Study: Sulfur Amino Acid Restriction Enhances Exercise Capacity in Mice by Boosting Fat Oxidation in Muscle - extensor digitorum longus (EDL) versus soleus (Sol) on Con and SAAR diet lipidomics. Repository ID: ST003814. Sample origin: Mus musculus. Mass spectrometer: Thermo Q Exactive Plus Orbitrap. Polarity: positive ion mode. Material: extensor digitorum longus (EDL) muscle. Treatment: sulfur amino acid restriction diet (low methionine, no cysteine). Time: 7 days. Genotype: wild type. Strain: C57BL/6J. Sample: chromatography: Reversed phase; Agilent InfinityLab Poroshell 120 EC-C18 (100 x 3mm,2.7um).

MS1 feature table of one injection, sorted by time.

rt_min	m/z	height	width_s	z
17.63	974.838	6.8e5	14	1
17.63	834.717	6.5e5	28	-
17.63	869.722	5.4e5	15	-
17.63	670.556	3.5e5	17	1
17.66	650.680	8.5e5	34	-
17.66	790.703	5.2e5	18	1
17.66	791.499	4.1e5	14	-
17.66	494.529	3.5e5	7	-
17.66	257.226	3.3e5	38	-
17.66	383.315	3.1e5	13	-
17.66	549.488	3.1e5	21	-
17.68	738.660	2.3e6	13	1
17.68	854.745	1.7e6	13	1
17.68	766.693	1.4e6	10	1
17.68	909.715	1.2e6	15	-
17.68	720.613	1.1e6	11	1
17.68	710.629	7.4e5	8	1
17.68	952.759	5.3e5	31	1
17.68	754.655	3.6e5	11	-
17.68	656.541	3.1e5	28	-
17.68	696.686	2.8e5	14	-
17.70	838.749	1.8e6	20	1
17.70	599.432	7.1e5	17	1
17.70	652.660	5.7e5	13	1
17.70	591.396	4.0e5	8	-
17.70	955.779	3.9e5	41	-
17.70	687.553	3.7e5	10	-
17.70	570.443	3.5e5	6	-
17.73	759.672	2.2e6	85	1
17.73	935.730	1.5e6	13	1
17.73	577.591	9.0e5	24	1
17.73	892.760	8.3e5	14	1
17.73	884.733	6.3e5	17	1
17.73	409.331	3.6e5	13	-
17.73	835.720	3.5e5	28	-
17.73	479.280	3.1e5	18	-
17.73	793.610	2.9e5	64	-
17.73	419.242	2.9e5	148	-
17.73	756.613	2.8e5	7	-
17.73	521.327	2.8e5	24	-
17.75	594.618	8.4e5	28	-
17.75	895.738	4.9e5	14	-
17.75	820.847	3.5e5	14	-
17.75	468.382	3.5e5	6	-
17.77	958.806	1.7e6	13	1
17.77	529.461	1.6e6	11	1
17.77	800.654	9.7e5	7	1
17.77	826.670	9.7e5	8	1
17.77	781.758	4.6e5	154	-
17.77	646.649	3.5e5	8	-
17.80	790.690	1.5e6	13	1
17.80	863.537	1.4e6	13	1
17.80	664.660	1.1e6	11	-
17.80	736.645	8.5e5	8	1
17.80	772.623	6.2e5	8	1
17.80	786.414	5.7e5	10	1
17.80	749.547	5.3e5	8	-
17.80	465.376	3.8e5	179	-
17.80	792.605	2.9e5	57	-
17.82	778.692	2.2e6	11	1
17.82	792.708	9.3e5	11	1
17.82	844.680	8.0e5	10	1
17.82	300.232	7.2e5	17	-
17.82	670.598	5.7e5	10	1
17.82	699.595	5.0e5	10	1
17.82	788.751	4.1e5	99	-
17.82	595.621	4.0e5	24	-
17.82	784.456	4.0e5	11	-
17.82	930.957	3.5e5	11	1
17.82	575.503	3.1e5	29	-
17.84	900.742	1.2e6	13	1
17.84	786.652	1.1e6	10	1
17.84	699.547	8.3e5	8	1
17.84	918.776	7.7e5	15	1
17.84	800.670	6.8e5	8	1
17.84	314.247	5.1e5	17	-
17.84	666.600	3.3e5	53	-
17.84	828.650	3.0e5	11	1
17.84	860.879	2.9e5	13	1
17.84	978.775	2.9e5	25	1
17.84	423.455	2.7e5	11	-
17.87	885.715	4.4e5	13	-
17.87	883.769	3.4e5	11	-
17.87	572.525	3.2e5	21	-
17.87	950.838	3.1e5	8	-
17.89	962.838	1.1e6	18	1
17.89	819.625	1.0e6	10	1
17.89	910.749	7.0e5	14	1
17.89	843.706	3.8e5	11	1
17.89	896.745	3.6e5	17	-
17.89	842.702	3.0e5	7	-
17.89	269.226	2.8e5	22	-
17.91	914.780	1.4e6	21	1
17.91	804.706	6.0e5	11	1
17.91	669.630	3.8e5	71	-
17.91	684.572	3.0e5	13	-
17.94	271.242	1.8e6	38	-
17.94	696.614	1.5e6	10	1
17.94	956.791	7.0e5	22	1
17.94	522.561	5.0e5	8	-
17.94	816.707	4.5e5	10	1
17.94	628.587	3.0e5	7	-
17.94	670.555	2.7e5	7	-
17.96	911.730	1.2e6	13	1
17.96	860.732	1.1e6	22	1
17.96	732.616	7.1e5	11	1
17.96	666.675	4.9e5	10	1
17.96	871.739	4.6e5	14	-
17.96	437.471	4.3e5	17	-
17.96	942.811	3.4e5	34	-
17.96	584.504	3.1e5	7	-
17.98	988.853	1.7e6	15	1
17.98	626.571	8.9e5	13	1
17.98	976.853	5.3e5	13	1
17.98	746.629	4.4e5	10	1
17.98	798.639	4.1e5	10	1
18.01	527.482	9.4e5	11	1
18.01	790.837	6.5e5	10	1
18.01	962.678	5.5e5	10	1
18.01	969.833	4.4e5	17	-
18.03	760.645	1.6e6	11	1
18.03	954.775	7.0e5	36	-
18.03	678.676	5.5e5	11	1
18.03	512.504	3.2e5	11	-
18.03	273.257	3.0e5	27	-
18.03	976.694	3.0e5	7	1
18.05	722.629	1.3e6	11	1
18.05	836.733	1.0e6	22	-
18.05	570.545	6.2e5	8	1
18.05	808.583	5.2e5	7	-
18.05	553.519	4.4e5	7	-
18.05	956.827	4.3e5	14	1
18.05	705.602	4.2e5	8	-
18.05	732.554	3.8e5	56	-
18.05	898.757	3.4e5	17	-
18.05	764.525	2.9e5	20	-
18.08	886.749	1.9e6	17	1
18.08	960.822	1.4e6	14	1
18.08	937.746	1.4e6	13	1
18.08	583.425	1.3e6	8	1
18.08	842.665	8.2e5	8	1
18.08	840.764	6.5e5	18	1
18.08	754.692	6.0e5	13	1
18.08	611.597	3.5e5	7	-
18.08	980.791	2.7e5	25	1
18.10	529.461	5.1e5	10	1
18.10	740.676	4.2e5	10	-
18.10	563.374	4.2e5	38	1
18.12	882.776	2.2e6	13	1
18.12	584.561	5.3e5	11	-
18.12	637.613	4.5e5	7	-
18.12	964.853	3.6e5	13	1
18.12	586.540	2.8e5	28	-
18.12	922.843	2.7e5	18	-
18.15	766.691	1.2e6	13	1
18.15	608.634	1.0e6	20	1
18.15	738.661	5.7e5	6	1
18.15	920.792	5.0e5	15	1
18.15	948.858	4.0e5	11	1
18.15	968.828	3.8e5	15	-
18.15	467.262	2.9e5	141	-
18.15	440.267	2.7e5	101	-
18.17	780.707	1.5e6	10	1
18.17	792.707	1.4e6	14	1
18.17	958.806	9.3e5	15	1
18.17	591.607	7.1e5	24	1
18.17	794.724	6.6e5	10	1
18.17	888.707	5.7e5	14	1
18.17	837.736	5.7e5	22	-
18.17	748.644	5.5e5	21	1
18.17	577.519	3.0e5	21	-
18.19	909.794	2.5e6	17	1
18.19	912.764	1.8e6	18	1
18.19	678.711	9.9e5	34	-
18.19	780.755	9.7e5	152	-
18.19	790.703	6.0e5	20	1
18.19	680.691	4.3e5	15	-
18.19	945.830	4.1e5	27	-
18.19	913.745	3.5e5	14	-
18.19	816.754	3.1e5	101	-
18.21	646.938	6.4e5	10	1
18.21	666.687	3.0e5	64	-
18.24	800.667	2.2e6	10	1
18.24	772.636	1.6e6	8	1
18.24	681.418	1.3e6	10	1
18.24	522.560	7.8e5	8	1
18.24	798.651	5.4e5	8	1
18.24	764.676	4.8e5	6	-
18.24	399.177	4.1e5	127	-
18.24	610.554	3.6e5	10	-
18.24	703.653	3.4e5	223	-
18.24	584.540	2.9e5	8	-
18.24	609.667	2.8e5	6	-
18.24	946.807	2.8e5	22	1
18.24	816.662	2.8e5	8	-
18.24	708.511	2.7e5	21	-
18.26	892.796	2.4e6	20	1
18.26	539.482	1.4e6	10	1
18.26	528.477	9.6e5	10	1
18.26	692.727	9.3e5	38	1
18.26	647.986	9.1e5	10	1
18.26	511.451	8.8e5	10	1
18.26	669.439	7.9e5	10	-
18.26	646.925	4.6e5	6	-
18.26	556.508	4.6e5	11	-
18.26	791.733	4.5e5	140	-
18.26	598.555	4.4e5	7	-
18.26	741.598	2.8e5	8	-
18.26	441.224	2.7e5	40	-
18.26	761.678	2.7e5	40	-
18.28	862.749	2.2e6	27	1
18.28	622.649	1.0e6	24	1
18.28	806.722	9.3e5	11	1
18.28	605.623	7.7e5	21	1
18.28	902.925	2.9e5	11	-
18.28	932.826	2.8e5	18	1
18.28	872.712	2.8e5	8	-
18.28	846.729	2.7e5	73	-
18.31	525.466	2.2e6	10	1
18.31	542.493	5.1e5	10	1
18.33	918.812	1.7e6	22	1
18.33	944.827	5.9e5	27	-
18.33	748.683	4.5e5	179	-
18.33	939.761	4.0e5	14	1
18.33	774.660	3.7e5	25	1
18.33	794.618	3.6e5	10	-
18.33	816.719	3.5e5	22	1
18.33	872.740	3.3e5	15	-
18.33	616.529	2.7e5	6	-
18.35	814.682	1.1e6	10	-
18.35	828.698	9.4e5	10	1
18.35	891.568	9.0e5	11	1
18.35	837.521	7.0e5	17	1
18.35	727.578	6.2e5	8	1
18.35	814.445	3.8e5	13	-
18.35	958.842	3.7e5	21	1
18.35	844.693	3.6e5	7	-
18.35	865.552	2.8e5	11	-
18.38	556.529	6.9e5	10	1
18.38	970.842	6.2e5	39	1
18.38	546.285	2.8e5	195	-
18.40	844.737	6.0e5	14	1
18.40	832.737	4.5e5	14	1
18.42	300.232	6.5e5	8	-
18.42	812.674	5.5e5	6	1
18.42	724.644	5.2e5	14	1
18.42	600.556	3.3e5	22	-
18.42	255.210	2.9e5	14	-
18.45	960.822	1.0e6	11	1
18.45	988.787	9.3e5	10	1
18.45	901.682	7.9e5	10	1
18.45	451.487	6.9e5	11	1
18.45	832.883	5.5e5	10	1
18.45	468.513	5.2e5	7	-
18.45	314.247	4.7e5	8	-
18.45	974.772	4.3e5	8	1
18.45	694.706	2.9e5	17	-
18.45	269.226	2.7e5	11	-
18.47	750.660	9.9e5	14	1
18.47	892.722	5.1e5	14	1
18.49	870.753	6.3e5	10	1
18.49	833.604	3.4e5	6	-
18.52	914.780	2.2e6	20	1
18.52	654.602	5.6e5	11	-
18.52	858.753	3.4e5	13	1
18.54	607.493	9.3e5	8	1
18.54	540.535	8.9e5	10	1
18.54	894.809	7.6e5	32	1
18.54	972.858	6.6e5	28	-
18.54	794.723	5.0e5	14	-
18.54	760.719	4.8e5	214	-
18.54	613.271	3.0e5	208	-
18.54	639.463	2.8e5	13	-
18.56	465.502	6.8e5	17	1
18.56	619.638	6.6e5	28	1
18.56	920.826	6.0e5	28	1
18.56	702.649	6.0e5	13	-
18.56	946.843	5.6e5	63	1
18.56	482.529	5.4e5	10	-
18.56	910.726	3.6e5	13	1
18.59	884.712	1.4e6	11	1
18.59	826.668	1.2e6	11	1
18.59	598.576	9.5e5	10	1
18.59	828.684	9.4e5	8	1
18.59	776.676	9.4e5	15	1
18.59	838.748	9.0e5	11	1
18.59	813.391	7.9e5	7	1
18.59	833.584	6.5e5	11	1
18.59	808.738	5.9e5	14	1
18.59	599.554	5.0e5	7	-
18.59	555.513	4.8e5	13	-
18.59	507.346	4.0e5	7	-
18.59	387.252	3.7e5	7	-
18.59	763.603	3.7e5	11	-
18.59	960.858	3.1e5	17	1
18.59	951.881	2.9e5	11	1
18.61	854.701	2.3e6	10	1
18.61	853.680	1.9e6	10	1
18.61	891.696	1.6e6	10	1
18.61	645.487	1.6e6	10	1
18.61	713.549	1.5e6	10	1
18.61	535.377	1.4e6	10	1
18.61	603.440	1.3e6	10	1
18.61	467.315	1.2e6	10	1
18.61	577.424	9.7e5	10	1
18.61	591.440	8.2e5	10	1
18.61	399.252	7.9e5	10	1
18.61	509.362	7.8e5	10	1
18.61	671.502	7.7e5	10	1
18.61	659.503	7.6e5	10	1
18.61	918.739	7.5e5	17	1
18.61	523.378	7.2e5	10	-
18.61	926.721	6.5e5	10	1
18.61	455.315	6.5e5	10	1
18.61	331.190	5.9e5	10	-
18.61	777.615	5.5e5	10	1
18.61	936.742	5.2e5	10	1
18.61	263.127	5.1e5	10	-
18.61	968.910	4.9e5	10	1
18.61	373.236	4.8e5	8	-
18.61	922.729	4.6e5	8	1
18.61	739.565	4.6e5	10	1
18.61	545.507	3.5e5	8	-
18.61	251.127	3.5e5	10	-
18.61	617.456	3.3e5	8	-
18.61	749.830	3.0e5	22	-
18.61	477.445	2.9e5	7	-
18.61	905.713	2.8e5	8	-
18.61	521.362	2.7e5	6	-
18.63	864.764	2.3e6	24	1
18.63	802.692	1.0e6	15	1
18.63	441.299	9.8e5	10	1
18.63	838.690	9.2e5	17	1
18.63	636.665	8.9e5	29	-
18.63	811.913	6.7e5	10	1
18.63	581.549	4.3e5	8	-
18.63	327.304	4.0e5	8	-
18.63	707.746	4.0e5	74	-
18.63	259.241	3.9e5	10	-
18.63	699.533	3.7e5	8	-
18.63	940.738	3.1e5	10	-
18.63	575.409	2.8e5	6	-
18.63	937.823	2.7e5	38	-
18.66	820.737	1.3e6	17	1
18.66	612.592	4.3e5	11	-
18.66	793.711	4.0e5	6	-
18.66	842.665	3.1e5	8	-
18.66	843.666	2.8e5	7	-
18.66	708.722	2.7e5	22	-
18.68	611.456	1.0e6	10	1
18.68	748.827	4.5e5	24	-
18.70	834.753	1.4e6	10	1
18.70	637.668	4.2e5	21	-
18.70	973.861	4.0e5	28	-
18.73	706.742	7.4e5	52	-
18.73	626.608	3.2e5	22	-
18.73	769.632	2.9e5	11	-
18.73	844.692	2.8e5	7	-
18.75	828.703	2.0e6	13	1
18.75	800.668	1.2e6	10	1
18.75	944.754	9.7e5	13	1
18.75	577.389	9.2e5	39	1
18.75	550.592	8.9e5	10	1
18.75	633.654	6.0e5	18	1
18.75	637.696	3.0e5	7	-
18.77	864.707	2.0e6	11	1
18.77	508.415	3.7e5	8	-
18.80	860.769	1.7e6	14	1
18.80	752.675	9.5e5	13	1
18.80	650.680	9.1e5	28	1
18.80	795.646	9.1e5	8	1
18.80	720.759	8.3e5	40	1
18.80	919.599	5.9e5	13	1
18.80	419.261	4.5e5	35	-
18.82	638.586	4.0e5	8	-
18.84	567.513	1.5e6	10	1
18.84	556.508	1.2e6	10	1
18.84	592.508	7.9e5	20	1
18.84	539.482	7.6e5	8	1
18.84	584.540	6.2e5	10	1
18.84	570.545	5.5e5	8	-
18.84	804.779	4.8e5	8	1
18.84	626.587	3.7e5	10	1
18.84	612.571	3.0e5	8	-
18.87	916.795	1.8e6	28	1
18.87	854.722	1.7e6	13	1
18.87	922.785	3.3e5	18	1
18.87	653.478	2.8e5	26	-
18.87	946.741	2.8e5	7	1
18.89	553.498	2.3e6	10	1
18.89	418.258	1.9e6	168	-
18.89	821.661	1.7e6	10	1
18.89	584.561	1.4e6	8	1
18.89	929.714	1.2e6	8	1
18.89	641.303	8.7e5	207	-
18.89	418.222	5.4e5	35	-
18.89	798.691	5.0e5	22	-
18.89	777.718	4.7e5	128	-
18.89	874.930	3.9e5	13	1
18.89	493.407	3.3e5	93	-
